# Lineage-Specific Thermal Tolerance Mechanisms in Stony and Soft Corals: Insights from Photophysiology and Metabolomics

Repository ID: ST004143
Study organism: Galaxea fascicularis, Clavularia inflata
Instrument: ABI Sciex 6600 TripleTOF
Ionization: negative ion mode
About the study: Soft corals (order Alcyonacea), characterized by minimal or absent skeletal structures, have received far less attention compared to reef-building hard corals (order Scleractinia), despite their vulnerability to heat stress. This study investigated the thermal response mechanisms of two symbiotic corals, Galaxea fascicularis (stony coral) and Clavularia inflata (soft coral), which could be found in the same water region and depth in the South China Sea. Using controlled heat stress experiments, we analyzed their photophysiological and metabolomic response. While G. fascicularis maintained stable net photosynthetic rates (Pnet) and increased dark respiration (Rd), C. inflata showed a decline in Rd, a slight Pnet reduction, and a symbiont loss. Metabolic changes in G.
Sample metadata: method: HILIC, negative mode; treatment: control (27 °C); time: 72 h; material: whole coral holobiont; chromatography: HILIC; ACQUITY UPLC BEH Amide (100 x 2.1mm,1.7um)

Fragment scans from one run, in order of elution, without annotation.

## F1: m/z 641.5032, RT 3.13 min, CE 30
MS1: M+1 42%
M/Z	abundance
124.0162	0.01
466.3295	0.02
641.5051	1.00

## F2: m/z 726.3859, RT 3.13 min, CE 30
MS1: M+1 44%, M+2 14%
M/Z	abundance
217.0031	1.00
641.5113	0.05

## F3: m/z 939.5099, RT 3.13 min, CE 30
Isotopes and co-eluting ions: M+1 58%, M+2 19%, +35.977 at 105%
M/Z	abundance
641.3130	0.04
667.3362	0.02
863.4713	0.06
881.4784	0.66
903.4930	0.08
903.5493	0.02
921.5000	1.00

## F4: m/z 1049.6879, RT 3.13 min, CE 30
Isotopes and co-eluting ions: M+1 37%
M/Z	abundance
466.3300	0.09
480.3089	0.30
494.3584	0.10
540.3718	0.32
554.3460	1.00
568.3994	0.39
975.6301	0.03
975.6562	0.02
975.7159	0.04
1049.6781	0.07

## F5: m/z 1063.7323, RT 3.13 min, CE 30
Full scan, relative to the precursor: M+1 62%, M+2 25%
M/Z	abundance
480.3094	0.26
494.3579	0.16
554.3483	1.00
568.3964	0.66
989.6805	0.03
1063.7344	0.10

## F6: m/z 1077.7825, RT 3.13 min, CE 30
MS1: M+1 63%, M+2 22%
M/Z	abundance
494.3611	0.20
554.3575	0.02
568.4008	1.00
1003.7479	0.05
1003.7778	0.02
1077.7952	0.03

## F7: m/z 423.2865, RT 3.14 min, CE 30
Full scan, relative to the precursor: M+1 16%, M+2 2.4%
M/Z	abundance
78.9574	1.00

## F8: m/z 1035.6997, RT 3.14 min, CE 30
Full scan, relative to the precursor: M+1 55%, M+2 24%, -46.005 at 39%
M/Z	abundance
466.3192	0.10
480.3098	0.33
540.3640	0.57
552.6064	0.03
554.3462	1.00
961.6571	0.07
1035.7069	0.05

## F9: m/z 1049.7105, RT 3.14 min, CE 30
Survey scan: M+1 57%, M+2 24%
M/Z	abundance
466.3318	0.22
480.3064	0.33
494.3615	0.19
540.3644	0.87
554.3458	1.00
568.3936	0.79
975.6389	0.03
975.6723	0.08
975.7294	0.04

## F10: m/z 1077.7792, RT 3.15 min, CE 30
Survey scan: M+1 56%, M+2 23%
M/Z	abundance
494.3620	0.18
554.3458	0.02
568.3968	1.00
568.4356	0.03
570.3831	0.03
1003.7454	0.03

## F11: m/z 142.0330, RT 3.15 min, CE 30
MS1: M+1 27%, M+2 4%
M/Z	abundance
59.0143	1.00
60.0172	0.86

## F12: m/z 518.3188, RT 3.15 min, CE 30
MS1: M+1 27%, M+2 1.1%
M/Z	abundance
466.3300	1.00
468.3321	0.07

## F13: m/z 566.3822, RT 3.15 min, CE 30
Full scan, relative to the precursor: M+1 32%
M/Z	abundance
492.3466	1.00

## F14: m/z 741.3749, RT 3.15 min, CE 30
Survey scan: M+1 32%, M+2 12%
M/Z	abundance
138.0583	0.26
168.0671	0.81
202.0529	0.93
246.0413	0.82
255.2414	0.15
391.2199	0.18
480.2943	0.54
480.3146	1.00
480.3350	0.15
691.3273	0.24
741.3719	0.60

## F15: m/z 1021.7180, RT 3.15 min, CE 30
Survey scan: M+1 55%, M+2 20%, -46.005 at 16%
M/Z	abundance
466.3302	0.34
540.3676	1.00
947.6818	0.04

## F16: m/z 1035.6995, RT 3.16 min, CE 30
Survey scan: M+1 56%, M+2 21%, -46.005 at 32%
M/Z	abundance
466.3268	0.14
480.3097	0.38
540.3660	0.61
554.3459	1.00
961.6672	0.05
1035.7087	0.06

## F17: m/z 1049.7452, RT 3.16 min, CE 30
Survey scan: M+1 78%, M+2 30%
M/Z	abundance
466.3286	0.23
480.3042	0.15
494.3593	0.26
540.3624	0.91
541.3516	0.02
541.3741	0.03
554.3506	0.29
566.3852	0.02
567.3834	0.02
568.3978	1.00
902.6025	0.02
902.6395	0.03
975.6778	0.03
975.7073	0.06
975.7409	0.09

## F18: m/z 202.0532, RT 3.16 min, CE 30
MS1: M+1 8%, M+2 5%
M/Z	abundance
59.0140	1.00
60.0172	0.06

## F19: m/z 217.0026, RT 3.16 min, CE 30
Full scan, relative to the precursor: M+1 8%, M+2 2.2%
M/Z	abundance
59.0141	1.00
112.9930	0.02
156.9825	0.15

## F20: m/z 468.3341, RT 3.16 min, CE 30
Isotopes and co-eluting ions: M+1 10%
M/Z	abundance
78.9586	0.01
140.0122	0.01
168.0388	0.01
255.2315	0.01
379.2458	0.01
405.2765	0.01
406.2784	0.01
407.2757	0.02
466.3308	0.19
468.3354	1.00

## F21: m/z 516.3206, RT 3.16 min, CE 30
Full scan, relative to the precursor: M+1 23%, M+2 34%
M/Z	abundance
283.2652	0.02
466.3298	1.00

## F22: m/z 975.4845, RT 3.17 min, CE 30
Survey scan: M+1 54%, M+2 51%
M/Z	abundance
466.3280	0.01
480.3102	0.02
494.3630	0.01
881.4745	0.02
921.5002	0.02
939.5103	0.03
975.4927	1.00

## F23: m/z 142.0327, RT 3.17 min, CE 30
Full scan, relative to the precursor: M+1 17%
M/Z	abundance
59.0145	0.66
60.0208	1.00

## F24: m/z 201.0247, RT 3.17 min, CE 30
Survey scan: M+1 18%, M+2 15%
M/Z	abundance
59.0139	1.00

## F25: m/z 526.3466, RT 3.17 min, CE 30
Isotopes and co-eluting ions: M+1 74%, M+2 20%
M/Z	abundance
227.1987	0.09
452.2758	0.09
452.3158	0.05
464.3071	0.02
466.3295	1.00

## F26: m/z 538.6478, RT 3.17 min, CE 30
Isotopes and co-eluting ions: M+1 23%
M/Z	abundance
59.0136	0.02
464.3131	1.00

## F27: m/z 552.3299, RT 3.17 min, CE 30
M/Z	abundance
59.0157	0.05
224.0634	0.02
242.0849	0.03
253.2157	0.28
464.3138	0.07
466.3219	0.26
467.3292	0.06
478.2932	1.00
478.3338	0.69
492.3427	0.06
514.3347	0.03

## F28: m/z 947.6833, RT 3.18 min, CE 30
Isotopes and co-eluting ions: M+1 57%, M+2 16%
M/Z	abundance
466.3311	1.00
480.3053	0.02
947.6843	0.28

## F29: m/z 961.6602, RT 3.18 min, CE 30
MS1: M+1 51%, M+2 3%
M/Z	abundance
466.3239	0.05
480.3088	1.00
947.6868	0.03
961.6687	0.20

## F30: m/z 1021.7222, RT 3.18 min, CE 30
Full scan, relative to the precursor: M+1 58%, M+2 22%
M/Z	abundance
466.3306	0.40
540.3667	1.00
947.6804	0.03
1021.7177	0.04

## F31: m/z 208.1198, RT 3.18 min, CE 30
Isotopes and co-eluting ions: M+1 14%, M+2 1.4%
M/Z	abundance
41.9994	1.00

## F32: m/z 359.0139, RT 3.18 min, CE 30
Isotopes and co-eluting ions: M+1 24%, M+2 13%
M/Z	abundance
59.0135	0.36
112.0152	0.04
130.0909	0.03
152.0415	0.06
156.9807	0.10
157.0338	0.10
173.0118	0.30
201.0292	0.32
217.0031	1.00

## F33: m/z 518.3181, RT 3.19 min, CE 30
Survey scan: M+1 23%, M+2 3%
M/Z	abundance
464.3118	0.05
466.3289	1.00
468.3333	0.10

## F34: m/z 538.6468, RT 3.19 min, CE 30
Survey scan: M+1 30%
M/Z	abundance
78.9587	0.02
464.3103	1.00
466.3393	0.07

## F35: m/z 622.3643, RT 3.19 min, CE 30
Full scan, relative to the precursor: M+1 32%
M/Z	abundance
59.0146	0.05
141.0166	1.00
237.9810	0.03
466.3266	0.07
503.2613	0.07
548.3231	0.31
562.2901	0.21

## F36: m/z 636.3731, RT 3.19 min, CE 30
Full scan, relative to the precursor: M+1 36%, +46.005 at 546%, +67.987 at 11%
M/Z	abundance
59.0134	0.02
141.0188	0.05
153.0919	0.02
218.1112	0.11
281.2260	0.08
325.2111	0.05
343.2305	0.26
466.3292	0.39
517.2641	0.06
517.2875	0.04
540.3791	0.04
562.3419	1.00
562.6826	0.02
576.2515	0.07
576.2751	0.02

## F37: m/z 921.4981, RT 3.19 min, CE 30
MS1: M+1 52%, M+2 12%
M/Z	abundance
179.0525	0.01
438.2948	0.09
439.2884	0.06
443.2931	0.03
615.2800	0.02
741.4450	0.03
875.5134	0.04
885.4728	0.03
903.4627	0.12
903.5037	0.37
903.5577	0.03
921.5036	1.00

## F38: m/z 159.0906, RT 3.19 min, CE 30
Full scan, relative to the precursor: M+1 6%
M/Z	abundance
59.0147	1.00

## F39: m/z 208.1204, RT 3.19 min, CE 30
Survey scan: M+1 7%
M/Z	abundance
41.9989	0.93
57.9756	0.27
59.0150	0.83
123.0557	1.00

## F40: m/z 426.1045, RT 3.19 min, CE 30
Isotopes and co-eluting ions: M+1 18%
M/Z	abundance
61.9899	0.07
120.0447	0.07
124.0236	0.03
138.0565	0.50
142.0323	0.23
150.0521	0.03
168.0665	1.00
202.0521	0.25

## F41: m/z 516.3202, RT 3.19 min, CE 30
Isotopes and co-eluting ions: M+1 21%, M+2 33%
M/Z	abundance
466.3308	1.00

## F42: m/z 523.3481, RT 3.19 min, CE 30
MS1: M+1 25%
M/Z	abundance
41.9988	0.04
395.2605	0.04
438.2990	0.04
466.3352	1.00

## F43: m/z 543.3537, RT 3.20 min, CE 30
M/Z	abundance
61.9887	0.16
125.0010	0.06
378.2539	0.03
395.2528	0.07
396.2623	0.22
421.2692	0.03
422.2790	0.15
466.3293	0.10
467.3294	0.15
468.3367	0.23
469.3407	1.00
481.3510	0.18

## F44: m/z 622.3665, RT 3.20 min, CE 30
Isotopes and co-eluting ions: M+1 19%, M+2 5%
M/Z	abundance
59.0151	0.06
141.0168	1.00
250.0333	0.03
466.3293	0.13
503.2703	0.04
548.3196	0.46
562.2841	0.11
562.3187	0.03

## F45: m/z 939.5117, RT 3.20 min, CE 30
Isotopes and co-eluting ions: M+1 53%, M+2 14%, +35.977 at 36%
M/Z	abundance
615.3019	0.03
641.3152	0.04
863.4595	0.04
881.4747	0.85
903.4869	0.10
921.5069	1.00
939.5148	0.55

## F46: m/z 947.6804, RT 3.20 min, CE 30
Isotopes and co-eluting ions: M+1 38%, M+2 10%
M/Z	abundance
466.3317	1.00
947.6917	0.32

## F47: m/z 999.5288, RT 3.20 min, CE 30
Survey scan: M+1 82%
M/Z	abundance
466.3295	0.12
467.3372	0.03
517.3384	0.03
518.3174	0.11
881.4683	0.15
881.4895	0.04
881.5464	0.02
903.4977	0.07
921.5019	0.58
939.5177	1.00
947.6804	0.07

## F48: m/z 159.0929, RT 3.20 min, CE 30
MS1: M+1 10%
M/Z	abundance
41.9992	0.05
59.0155	1.00
69.0337	0.14
97.0240	0.10
123.9024	0.43
159.0917	0.06

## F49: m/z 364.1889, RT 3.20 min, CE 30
M/Z	abundance
130.0860	0.70
140.0790	0.45
164.0651	0.29
172.1051	1.00
186.1289	0.31
216.1429	0.84
259.1380	0.61
320.1600	0.20

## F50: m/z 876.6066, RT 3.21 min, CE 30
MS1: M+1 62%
M/Z	abundance
395.2554	0.43
466.3325	1.00
876.6176	0.08

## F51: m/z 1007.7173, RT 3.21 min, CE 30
M/Z	abundance
395.2479	0.08
452.2582	0.17
452.2791	0.14
452.3025	0.19
466.3311	0.76
526.2875	0.16
526.3097	0.45
526.3495	1.00
540.3333	0.06
540.3638	0.32
904.2367	0.12
1007.7079	0.29

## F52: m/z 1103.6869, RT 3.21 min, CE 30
M/Z	abundance
141.0157	0.34
466.3336	0.17
477.2531	0.08
503.2630	0.09
540.3575	0.13
548.3085	0.25
548.3324	0.25
562.2806	0.05
562.2949	0.23
622.2759	0.07
622.2975	0.36
622.3679	0.73
622.3942	0.12
924.5919	0.12
984.6018	0.27
984.6415	0.06
1043.6343	0.20
1043.6904	1.00
1043.7942	0.09
1103.6826	0.13

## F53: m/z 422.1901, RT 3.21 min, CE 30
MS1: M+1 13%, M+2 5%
M/Z	abundance
119.0470	0.46
164.0768	0.81
335.1607	0.15
378.2442	0.65
392.1764	1.00

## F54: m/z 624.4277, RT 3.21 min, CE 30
M/Z	abundance
143.0698	0.06
178.9437	0.03
237.9776	0.07
466.3319	0.09
477.2661	0.03
550.3215	0.03
564.3021	1.00

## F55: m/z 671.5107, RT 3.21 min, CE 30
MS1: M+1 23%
M/Z	abundance
466.3214	0.04
589.2919	0.04
653.3647	0.06
671.5112	1.00

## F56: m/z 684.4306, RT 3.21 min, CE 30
M/Z	abundance
59.0155	0.05
201.0232	0.32
202.0310	0.30
202.9834	0.05
203.0234	0.73
217.0004	0.11
550.3116	0.13
565.2751	0.09
640.4063	0.44
671.5045	0.07
684.4279	1.00

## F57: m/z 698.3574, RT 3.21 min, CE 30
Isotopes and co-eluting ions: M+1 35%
M/Z	abundance
217.0038	1.00

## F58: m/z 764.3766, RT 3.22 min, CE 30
M/Z	abundance
201.0256	0.86
217.0155	0.22
283.0286	0.73
519.2537	0.58
630.3220	0.19
630.3525	0.51
690.3148	0.40
690.3364	0.87
690.3667	1.00

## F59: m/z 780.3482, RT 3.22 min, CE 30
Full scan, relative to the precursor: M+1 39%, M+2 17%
M/Z	abundance
217.0061	0.50
299.0098	0.13
535.2377	0.32
677.2505	0.04
677.2659	0.12
706.3064	1.00
720.2632	0.08
720.2877	0.23

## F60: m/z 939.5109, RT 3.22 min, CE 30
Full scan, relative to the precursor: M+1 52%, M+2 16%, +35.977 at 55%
M/Z	abundance
615.3014	0.03
641.3029	0.02
641.3311	0.03
667.3342	0.03
863.4606	0.05
881.4755	0.79
885.4813	0.03
903.4691	0.05
903.5005	0.08
921.5044	1.00
939.5136	0.66
